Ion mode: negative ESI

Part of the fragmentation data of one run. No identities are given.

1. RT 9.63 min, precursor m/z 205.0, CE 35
110.9  93
112.0  5
143.0  8
172.9  100
173.9  6

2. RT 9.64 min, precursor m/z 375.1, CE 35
111.0  6
173.0  7
204.9  100
206.0  8
342.9  43
344.0  6

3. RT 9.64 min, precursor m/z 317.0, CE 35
128.9  5
146.9  24
213.0  31
240.9  100
241.9  11
243.0  30
244.1  3
284.8  65
286.0  5
299.0  6

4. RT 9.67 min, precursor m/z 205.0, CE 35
110.9  100
112.0  7
128.9  3
130.9  2
142.9  9
172.9  96
173.8  5

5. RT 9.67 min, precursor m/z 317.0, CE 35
128.9  10
147.1  27
212.9  32
221.0  4
240.9  100
242.0  8
242.9  32
284.8  59
285.9  5
298.8  11

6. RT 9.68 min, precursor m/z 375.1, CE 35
111.0  8
172.9  7
205.0  100
206.0  6
342.8  46
343.9  5

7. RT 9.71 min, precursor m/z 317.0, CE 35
129.0  19
147.0  54
205.0  5
213.0  35
221.0  5
240.9  100
241.9  8
242.9  32
284.8  54
298.9  25

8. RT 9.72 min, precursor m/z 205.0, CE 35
110.9  100
112.0  4
143.0  12
147.0  2
172.9  95
173.9  5
186.9  3

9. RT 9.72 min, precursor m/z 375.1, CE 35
110.9  6
172.9  6
204.9  100
206.0  8
289.9  2
328.9  2
342.9  32
343.9  2

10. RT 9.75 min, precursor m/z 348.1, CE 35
207.0  96
208.1  5
290.9  18
303.9  100
305.0  10
330.8  2

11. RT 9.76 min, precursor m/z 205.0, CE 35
110.9  100
112.0  6
142.9  10
147.0  2
172.8  92
173.9  5
187.0  4

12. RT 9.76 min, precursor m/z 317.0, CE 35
129.0  40
147.0  90
205.0  18
213.0  39
220.8  26
240.9  100
242.1  17
243.0  48
284.9  58
299.0  54

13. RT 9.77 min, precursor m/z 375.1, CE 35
111.0  8
172.9  8
204.9  100
205.9  5
329.1  3
343.0  26

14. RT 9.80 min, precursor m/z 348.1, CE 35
207.0  100
208.1  6
290.9  18
304.0  99
305.1  7

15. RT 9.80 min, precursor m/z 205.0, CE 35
110.9  100
111.9  6
131.1  2
143.0  10
172.9  99
173.9  8
187.0  3

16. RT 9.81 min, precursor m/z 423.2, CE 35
161.0  4
178.9  90
287.0  7
338.7  7
355.0  9
375.9  11
376.7  100
377.7  8
378.6  7
379.7  4

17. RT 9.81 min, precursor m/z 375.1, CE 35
110.9  5
173.0  9
205.0  100
206.0  9
291.0  8
328.8  11
329.8  7
330.8  7
342.9  16
344.0  6

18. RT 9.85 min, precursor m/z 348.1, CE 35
207.0  95
208.0  5
290.9  21
301.1  2
302.9  2
304.0  100
305.0  8

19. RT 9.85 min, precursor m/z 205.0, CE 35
110.9  100
112.0  5
143.0  10
172.8  88
174.0  5
186.9  2

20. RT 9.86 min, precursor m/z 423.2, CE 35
178.4  7
179.0  94
286.8  34
304.1  7
354.9  18
375.9  16
376.6  100
377.7  17
378.8  7
404.8  8

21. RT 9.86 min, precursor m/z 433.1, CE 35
191.0  33
205.0  52
207.1  14
304.0  20
347.8  100
348.8  29
364.7  10
388.1  10
401.0  40
414.4  8

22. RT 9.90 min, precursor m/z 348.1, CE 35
207.0  93
208.1  4
278.8  2
290.9  22
302.8  2
304.0  100
305.1  7

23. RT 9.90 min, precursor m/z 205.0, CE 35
110.9  100
111.9  6
142.9  10
172.9  84
174.0  4

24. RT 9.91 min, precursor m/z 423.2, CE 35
178.9  67
286.8  30
304.1  15
338.9  11
348.0  10
354.7  9
363.1  14
376.7  100
377.7  21
404.4  10

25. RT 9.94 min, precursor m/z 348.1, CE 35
206.9  100
208.0  4
290.8  26
304.0  95
305.1  6

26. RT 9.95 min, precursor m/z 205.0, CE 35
110.9  100
112.0  6
142.9  10
158.9  3
172.9  82
173.9  6
187.0  3

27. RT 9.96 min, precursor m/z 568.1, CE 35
207.0  19
218.9  5
303.9  12
347.9  100
482.9  4
483.7  8
484.8  13
521.3  4
521.9  21
523.0  10

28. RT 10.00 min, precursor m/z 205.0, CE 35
110.9  100
112.0  6
131.0  3
143.0  8
158.8  3
159.9  2
172.8  81
173.9  4

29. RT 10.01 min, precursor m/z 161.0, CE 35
58.9  8
72.9  7
88.8  9
100.9  16
112.9  36
115.9  10
124.9  37
131.0  25
143.0  36
160.9  100

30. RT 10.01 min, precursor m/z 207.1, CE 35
73.9  17
111.0  10
112.0  17
113.0  4
161.0  100
161.9  3
162.9  22
173.1  81
174.0  28
189.0  9

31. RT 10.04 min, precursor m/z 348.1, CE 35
207.0  91
208.1  6
278.9  2
291.0  23
304.0  100
305.0  6

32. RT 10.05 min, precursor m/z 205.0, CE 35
110.9  100
112.0  5
143.0  12
159.8  3
161.0  2
172.8  85
174.0  4

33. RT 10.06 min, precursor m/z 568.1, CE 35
207.0  17
304.0  14
346.9  6
347.9  100
483.1  8
484.6  10
498.8  6
510.9  5
521.8  27
522.7  6

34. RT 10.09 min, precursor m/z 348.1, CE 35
206.9  100
208.0  5
278.9  3
291.0  23
304.0  90
305.0  7

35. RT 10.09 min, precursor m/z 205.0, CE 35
110.9  100
111.9  7
143.0  9
159.0  4
160.0  4
163.0  3
172.9  88
174.0  4

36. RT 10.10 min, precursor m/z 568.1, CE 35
207.1  23
304.1  17
347.8  100
348.9  13
480.9  3
483.1  7
484.0  5
484.9  10
501.0  3
521.7  23

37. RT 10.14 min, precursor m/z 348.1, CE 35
207.0  100
208.0  4
279.0  3
290.9  26
303.1  3
304.1  94
305.2  6

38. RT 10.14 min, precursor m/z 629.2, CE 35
359.0  4
467.0  4
495.1  5
509.1  5
513.0  52
514.1  100
515.0  19
583.7  5
611.1  21
612.3  4

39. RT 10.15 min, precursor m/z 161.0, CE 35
97.0  15
101.0  11
112.8  37
114.8  13
116.8  18
125.0  57
130.5  27
131.1  55
142.9  21
161.0  100

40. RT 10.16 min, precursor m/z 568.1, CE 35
207.1  12
304.1  23
323.2  10
347.2  10
348.0  100
484.7  17
500.6  9
521.0  11
521.8  41
522.8  17

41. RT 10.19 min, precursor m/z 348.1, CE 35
207.1  100
208.1  5
278.8  2
290.8  25
303.1  2
304.1  89
305.0  7

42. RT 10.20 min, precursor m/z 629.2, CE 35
333.1  3
393.2  5
470.1  5
495.0  4
509.2  4
513.1  41
514.1  100
515.2  18
611.1  18
612.0  6

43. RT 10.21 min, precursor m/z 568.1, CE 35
207.0  12
218.7  6
304.2  10
347.8  100
348.8  8
415.9  9
484.0  11
484.8  8
521.8  20
522.7  6

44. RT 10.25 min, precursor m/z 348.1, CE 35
206.9  100
208.0  5
278.9  3
290.8  24
301.1  2
304.1  99
305.2  6

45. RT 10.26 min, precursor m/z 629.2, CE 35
393.1  5
467.1  3
470.1  4
495.1  4
509.1  4
513.1  44
514.1  100
515.1  19
611.0  25
612.1  6

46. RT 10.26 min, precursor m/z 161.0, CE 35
89.0  11
101.0  17
113.0  18
115.0  5
116.2  10
124.9  44
131.0  29
133.7  5
143.0  8
160.9  100

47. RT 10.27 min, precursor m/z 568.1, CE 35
207.1  18
304.0  18
347.9  100
415.9  11
482.7  5
483.9  4
484.8  6
521.3  12
521.9  12
522.9  4

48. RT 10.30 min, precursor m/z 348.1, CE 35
206.9  100
208.0  4
278.9  3
290.8  26
304.0  100
305.1  9

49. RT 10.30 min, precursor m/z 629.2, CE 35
393.1  4
470.2  3
495.0  5
509.2  4
513.0  40
514.1  100
515.0  21
583.8  3
611.0  19
612.2  7

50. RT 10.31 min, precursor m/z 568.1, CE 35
206.9  19
218.9  8
304.0  16
347.9  100
348.9  7
416.0  5
483.9  10
484.9  7
520.9  10
521.8  15

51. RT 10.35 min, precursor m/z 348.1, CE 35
207.0  90
208.1  4
290.9  25
302.9  2
304.0  100
305.1  6

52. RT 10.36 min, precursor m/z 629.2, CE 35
287.0  5
392.9  8
496.2  4
509.2  5
513.1  54
514.0  100
515.0  22
583.7  5
611.1  19
612.0  8

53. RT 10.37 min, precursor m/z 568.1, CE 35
206.9  18
304.2  23
324.0  10
347.8  100
478.5  6
484.7  20
508.9  5
521.0  12
521.7  29
522.7  7

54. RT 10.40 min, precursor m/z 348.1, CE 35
207.0  92
208.1  5
278.9  3
291.0  21
303.0  2
304.0  100
305.1  5

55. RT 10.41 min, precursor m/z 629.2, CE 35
392.9  6
495.0  6
513.0  47
514.0  100
515.1  22
568.3  4
581.9  5
583.1  9
611.1  19
612.2  5

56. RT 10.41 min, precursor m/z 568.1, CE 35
207.1  14
304.1  8
346.8  8
347.8  100
482.5  7
484.3  9
484.9  8
500.2  10
521.7  21
522.8  8

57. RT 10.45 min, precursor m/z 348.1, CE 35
207.0  88
208.1  4
278.9  2
290.8  23
304.0  100
305.0  9

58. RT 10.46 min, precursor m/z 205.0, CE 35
111.0  22
159.0  2
172.8  100

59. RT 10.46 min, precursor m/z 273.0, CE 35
173.0  5
204.9  41
206.0  4
226.9  24
231.0  3
240.8  100
241.9  7

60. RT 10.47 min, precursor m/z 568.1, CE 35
207.1  26
304.1  27
347.1  25
347.9  100
348.9  14
484.6  11
500.5  9
520.5  15
521.6  17
536.7  9

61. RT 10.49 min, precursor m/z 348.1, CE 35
207.0  97
208.0  4
290.9  19
304.0  100
305.1  8
314.8  3

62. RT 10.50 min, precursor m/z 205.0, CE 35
110.9  14
172.9  100

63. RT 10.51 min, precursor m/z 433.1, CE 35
347.9  3
369.0  18
400.8  100
402.0  11

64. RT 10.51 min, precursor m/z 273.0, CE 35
173.0  8
204.9  32
206.0  3
226.8  23
231.0  3
240.8  100
241.8  7

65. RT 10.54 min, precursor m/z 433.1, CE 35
368.9  19
369.9  3
400.8  100
401.9  14

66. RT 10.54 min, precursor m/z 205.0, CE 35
111.0  11
172.9  100

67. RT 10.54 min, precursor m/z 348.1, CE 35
207.0  95
208.1  6
290.8  16
304.0  100
305.2  10
314.7  7
315.8  4
316.9  3

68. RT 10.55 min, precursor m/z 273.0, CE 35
173.0  7
205.0  30
226.9  25
231.0  2
240.9  100
242.0  6

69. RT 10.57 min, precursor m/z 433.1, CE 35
368.9  20
369.9  3
400.9  100
402.0  9

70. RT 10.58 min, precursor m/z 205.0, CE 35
110.9  11
172.8  100

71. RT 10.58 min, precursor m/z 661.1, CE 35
422.8  9
455.0  100
599.3  31
600.3  11
601.3  3

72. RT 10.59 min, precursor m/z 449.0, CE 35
204.9  4
384.8  20
414.9  6
416.8  100
417.8  5

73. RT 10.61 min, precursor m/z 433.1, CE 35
368.9  18
370.0  3
400.9  100
402.0  13

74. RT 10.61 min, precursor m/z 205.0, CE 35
111.1  10
172.8  100

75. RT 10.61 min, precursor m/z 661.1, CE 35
422.9  8
454.9  100
599.3  26
600.3  10
601.3  3
628.7  2

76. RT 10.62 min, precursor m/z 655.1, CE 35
384.8  9
416.9  21
448.8  100

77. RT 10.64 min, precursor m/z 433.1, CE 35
368.9  19
370.0  2
400.8  100
401.9  12

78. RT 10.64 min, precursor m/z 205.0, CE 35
110.9  14
172.9  100

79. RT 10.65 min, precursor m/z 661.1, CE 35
422.9  9
454.9  100
599.3  29
600.3  11
601.5  3

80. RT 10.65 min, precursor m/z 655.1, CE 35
384.7  8
416.9  23
448.8  100

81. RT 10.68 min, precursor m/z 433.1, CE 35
205.0  2
226.9  2
368.9  17
369.9  2
400.9  100
401.9  13

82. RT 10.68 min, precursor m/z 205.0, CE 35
111.0  18
172.9  100

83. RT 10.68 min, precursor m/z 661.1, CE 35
422.9  7
454.9  100
599.3  38
600.3  13
601.4  5
628.7  2

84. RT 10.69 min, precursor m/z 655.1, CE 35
384.9  5
416.8  21
448.8  100
622.7  2

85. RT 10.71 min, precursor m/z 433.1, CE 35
205.0  6
227.0  2
368.9  11
400.9  100
402.0  11

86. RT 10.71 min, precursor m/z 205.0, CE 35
110.9  29
143.0  3
172.9  100
174.0  4

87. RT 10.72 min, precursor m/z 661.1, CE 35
422.9  11
454.8  100
599.4  60
600.4  19
601.3  7
628.0  2
628.8  3

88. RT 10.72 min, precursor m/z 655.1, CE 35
330.8  3
384.9  5
416.8  24
448.8  100
449.9  3
622.7  3

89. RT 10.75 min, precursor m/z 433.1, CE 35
172.9  2
205.0  20
226.9  3
368.9  8
400.9  100
401.9  12

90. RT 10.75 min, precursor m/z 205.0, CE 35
110.9  48
112.0  3
143.0  5
172.9  100
174.0  5

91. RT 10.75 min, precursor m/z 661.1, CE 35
423.0  9
433.0  3
454.8  100
455.8  4
599.3  79
600.4  27
601.4  9
628.9  3

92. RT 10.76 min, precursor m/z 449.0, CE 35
173.0  4
205.0  46
206.0  3
330.8  5
384.9  8
402.0  3
414.9  3
416.1  13
416.8  100
417.9  10

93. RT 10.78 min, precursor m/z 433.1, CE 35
173.0  6
204.9  55
206.0  4
227.0  4
369.0  6
400.9  100
401.8  11
414.8  3

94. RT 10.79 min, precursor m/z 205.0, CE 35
110.9  85
111.9  5
143.0  7
172.9  100
174.0  5

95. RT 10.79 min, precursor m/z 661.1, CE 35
423.0  4
433.1  6
454.9  100
456.0  2
599.3  73
600.3  25
601.4  10
613.3  3

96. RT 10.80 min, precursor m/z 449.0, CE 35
173.1  7
205.0  100
206.0  6
212.9  3
330.9  12
401.8  3
414.8  4
416.0  8
416.8  81
417.9  7

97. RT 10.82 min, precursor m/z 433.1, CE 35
172.9  8
205.0  100
206.1  6
226.9  4
370.8  4
400.9  77
402.0  10
415.0  5

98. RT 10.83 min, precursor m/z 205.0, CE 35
87.0  2
110.9  100
111.9  6
142.9  10
172.8  96
174.0  5

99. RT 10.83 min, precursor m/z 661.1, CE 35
422.9  3
432.9  10
454.9  100
455.9  3
599.3  58
600.3  24
601.4  7

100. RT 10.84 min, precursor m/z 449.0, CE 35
173.0  6
204.9  100
206.0  7
213.0  6
298.8  2
330.9  14
401.8  3
416.0  4
416.8  36
417.8  4

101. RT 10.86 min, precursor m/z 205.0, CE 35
110.9  100
111.9  6
143.0  8
172.9  77
173.9  4

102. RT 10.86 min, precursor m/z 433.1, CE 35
172.9  8
204.9  100
206.1  7
226.9  2
371.0  3
400.9  50
401.8  5
414.9  4

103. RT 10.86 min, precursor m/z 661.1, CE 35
433.0  12
454.9  100
599.3  55
600.3  26
601.3  7

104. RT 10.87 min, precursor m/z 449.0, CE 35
173.0  5
204.9  100
206.0  10
213.0  6
330.9  16
391.0  2
401.9  4
415.7  3
416.7  22
417.8  3

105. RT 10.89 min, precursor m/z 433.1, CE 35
173.0  6
204.9  100
206.0  8
226.9  2
400.9  42
402.0  5
415.0  6

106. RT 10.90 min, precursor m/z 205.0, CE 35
110.9  100
111.9  7
142.9  9
172.9  61
173.9  5

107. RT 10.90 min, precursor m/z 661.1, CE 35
433.0  13
454.9  100
455.9  3
599.3  73
600.3  26
601.3  9
613.0  2
613.8  2

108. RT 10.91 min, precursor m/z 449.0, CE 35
173.0  8
204.9  100
206.0  8
213.0  6
256.7  2
330.9  16
390.8  3
402.0  5
416.7  19
417.7  3

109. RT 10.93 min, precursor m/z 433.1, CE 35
173.0  6
204.9  100
206.1  5
226.9  3
347.9  3
370.8  2
400.9  40
402.0  5
414.9  5

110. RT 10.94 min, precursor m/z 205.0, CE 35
110.9  100
111.9  5
131.0  2
143.0  8
173.0  66
174.0  4

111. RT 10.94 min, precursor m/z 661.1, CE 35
433.0  10
454.9  87
456.0  3
599.3  100
600.2  33
601.3  11
602.3  2
613.2  3
613.9  4

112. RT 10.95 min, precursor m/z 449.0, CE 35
172.9  5
204.9  100
205.9  9
212.9  7
330.9  17
390.9  3
401.9  8
416.1  3
416.8  24
417.8  2

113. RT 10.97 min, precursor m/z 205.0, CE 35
87.0  2
111.0  100
112.0  6
131.0  2
142.9  10
172.9  69
173.9  5

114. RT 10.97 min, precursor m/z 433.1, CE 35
143.0  2
172.9  6
204.9  100
205.9  7
304.2  2
347.8  6
371.0  3
400.8  54
401.9  7
414.9  5

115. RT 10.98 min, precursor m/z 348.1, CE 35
207.0  93
208.1  5
228.9  2
290.8  19
304.0  100
305.0  9

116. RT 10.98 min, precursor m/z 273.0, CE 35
205.0  100
206.1  7
240.9  7

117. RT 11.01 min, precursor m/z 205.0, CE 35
110.9  100
112.0  4
143.0  11
172.9  64
174.0  4

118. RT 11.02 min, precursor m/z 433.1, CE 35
172.9  9
205.0  100
206.0  9
207.1  5
347.8  16
348.9  9
386.8  6
400.9  69
402.0  10
414.8  7
